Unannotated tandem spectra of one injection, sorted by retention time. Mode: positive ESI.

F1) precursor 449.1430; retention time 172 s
[449.1432,12]
[393.0809,100]
[337.0188,55]
[260.9884,9]
[147.1151,2]

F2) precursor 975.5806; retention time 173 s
[488.2946,7]
[487.2858,4]
[433.2338,17]
[432.2314,42]
[431.2266,30]
[377.1725,35]
[376.1705,100]
[375.1669,99]
[320.1079,8]
[319.1047,12]

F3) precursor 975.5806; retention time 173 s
[489.2716,51]
[488.2881,100]
[487.3302,64]
[433.3083,19]
[432.2188,46]
[431.2083,34]
[377.1358,16]
[376.1458,50]
[375.1474,52]
[319.1132,10]

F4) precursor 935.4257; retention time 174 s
[917.5664,28]
[916.5494,13]
[900.6530,6]
[899.6240,10]
[895.9045,10]
[750.6987,15]
[488.2987,8]
[487.2828,100]
[431.2385,26]
[375.1651,49]

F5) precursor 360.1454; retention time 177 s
[351.0419,5]
[344.1333,3]
[343.0222,100]
[342.2489,24]
[341.2976,4]
[325.2099,12]
[307.2403,8]
[273.1065,2]
[259.2225,2]
[232.1268,2]

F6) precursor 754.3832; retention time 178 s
[745.0940,50]
[737.4749,100]
[736.6293,56]
[735.8860,81]
[728.2633,27]
[719.3940,35]
[617.6727,25]
[613.6675,38]
[364.1917,34]
[268.0804,68]

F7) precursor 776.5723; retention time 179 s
[761.4102,7]
[759.5237,23]
[758.5509,37]
[748.4871,15]
[746.3259,13]
[744.7765,19]
[660.7145,13]
[646.6389,11]
[591.7079,100]
[184.1411,41]

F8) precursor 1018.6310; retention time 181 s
[1001.6329,100]
[1000.5519,29]
[983.3794,16]
[974.6365,13]
[897.9927,14]
[858.7363,15]
[744.5204,17]
[613.5815,15]
[605.5060,16]
[498.5333,13]

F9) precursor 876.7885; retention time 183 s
[603.5256,45]
[577.5101,100]
[265.2489,16]
[239.2333,6]
[135.1147,7]
[123.1152,5]
[121.0995,6]
[109.0997,10]
[97.1000,6]
[95.0843,12]

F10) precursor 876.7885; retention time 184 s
[859.8286,19]
[858.8853,2]
[605.6027,4]
[604.7784,1]
[603.5529,41]
[579.6744,5]
[578.3941,2]
[577.5917,100]
[575.6224,6]
[549.6157,3]

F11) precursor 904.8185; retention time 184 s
[631.5551,25]
[605.5405,100]
[603.5247,39]
[577.5095,30]
[265.2487,18]
[135.1147,10]
[121.0996,8]
[109.0996,14]
[97.0999,9]
[95.0843,18]

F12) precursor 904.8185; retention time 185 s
[887.8564,24]
[886.7887,2]
[633.5366,2]
[631.6017,23]
[607.6018,3]
[605.5798,100]
[604.6218,11]
[603.5521,37]
[579.6456,4]
[577.5625,29]

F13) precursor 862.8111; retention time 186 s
[845.7003,45]
[844.5242,26]
[830.5027,16]
[799.8243,20]
[606.0451,18]
[591.7325,33]
[589.7267,31]
[577.6698,31]
[575.6128,23]
[563.7041,100]

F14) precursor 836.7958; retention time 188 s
[828.6146,16]
[820.2443,22]
[818.5541,76]
[805.7268,17]
[803.4167,19]
[801.7539,35]
[800.1042,20]
[777.6656,100]
[762.7922,25]
[748.6683,22]

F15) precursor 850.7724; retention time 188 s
[689.2064,56]
[577.5093,100]
[551.4960,41]
[527.1434,49]
[509.1432,54]
[184.0705,73]
[141.8492,33]
[109.0996,63]
[97.0999,41]
[95.0840,70]

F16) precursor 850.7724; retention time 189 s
[832.9188,18]
[807.7019,16]
[792.8461,16]
[791.5748,100]
[768.5348,26]
[763.6715,13]
[752.7830,14]
[659.7209,30]
[577.5714,69]
[551.6287,56]

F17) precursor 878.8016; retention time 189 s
[819.6093,21]
[791.4354,14]
[673.6378,12]
[268.9945,100]
[254.9782,13]
[253.0205,17]
[186.9920,26]
[184.0704,23]
[146.9794,14]
[104.9906,10]

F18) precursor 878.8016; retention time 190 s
[861.5759,8]
[820.6016,6]
[819.6576,100]
[818.5269,8]
[811.1979,7]
[796.8903,36]
[791.5507,29]
[729.2070,14]
[715.1298,8]
[572.4286,6]

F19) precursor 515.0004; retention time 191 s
[268.9944,52]
[186.9926,100]
[104.9909,36]

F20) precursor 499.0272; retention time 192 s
[268.9945,47]
[253.0210,20]
[186.9926,100]
[171.0191,19]
[104.9909,49]

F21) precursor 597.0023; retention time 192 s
[268.9944,32]
[186.9925,100]
[104.9909,54]

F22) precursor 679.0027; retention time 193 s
[350.9961,2]
[268.9944,100]
[186.9926,43]
[104.9908,10]

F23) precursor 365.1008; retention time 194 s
[347.1246,3]
[320.9240,2]
[307.2357,2]
[305.1140,2]
[283.8053,2]
[282.9579,48]
[229.1186,2]
[202.9850,100]
[186.9779,3]
[184.9813,98]

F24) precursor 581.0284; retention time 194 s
[268.9943,70]
[253.0207,15]
[238.9392,2]
[186.9925,100]
[171.0192,8]
[128.9515,3]
[104.9909,34]

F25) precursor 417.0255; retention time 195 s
[280.0894,2]
[268.9943,8]
[253.0216,5]
[186.9926,100]
[171.0191,18]
[128.9517,2]
[104.9910,87]

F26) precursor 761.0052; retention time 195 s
[681.5804,7]
[677.2373,7]
[589.7863,7]
[514.9792,10]
[450.9168,7]
[422.0348,7]
[268.9940,93]
[186.9923,100]
[160.0105,7]
[104.9909,34]

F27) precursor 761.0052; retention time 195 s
[738.9863,9]
[731.7585,5]
[716.9965,69]
[703.0980,15]
[678.9437,53]
[673.1956,5]
[596.9778,100]
[596.1415,3]
[514.9968,13]
[504.2420,4]

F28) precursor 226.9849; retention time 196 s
[226.9855,3]
[209.1119,7]
[195.1160,6]
[195.0962,11]
[194.1121,6]
[186.9098,3]
[167.1532,2]
[144.9827,100]
[128.9516,5]
[104.9909,13]

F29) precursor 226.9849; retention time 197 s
[210.2509,2]
[209.1984,31]
[208.1835,2]
[195.1014,22]
[194.0983,7]
[191.1650,12]
[169.1514,3]
[167.1180,3]
[144.9596,100]
[63.0119,8]

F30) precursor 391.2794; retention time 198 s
[373.1963,3]
[347.0689,6]
[308.9343,2]
[279.1014,100]
[261.7091,2]
[261.0279,26]
[227.0344,3]
[166.9626,18]
[148.9590,82]
[113.0281,29]

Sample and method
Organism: Homo sapiens
Mass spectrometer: LTQ Orbitrap Velos
Material: cultured lung cells, lipid extract
Method: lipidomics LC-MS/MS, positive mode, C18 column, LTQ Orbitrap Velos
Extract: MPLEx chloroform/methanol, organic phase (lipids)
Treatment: pandemic H1N1 influenza virus (Cal04)
Time: 48 h
Strain: Calu-3
Dataset: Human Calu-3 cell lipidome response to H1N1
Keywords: omics, lipidomics, H7N9
Accession: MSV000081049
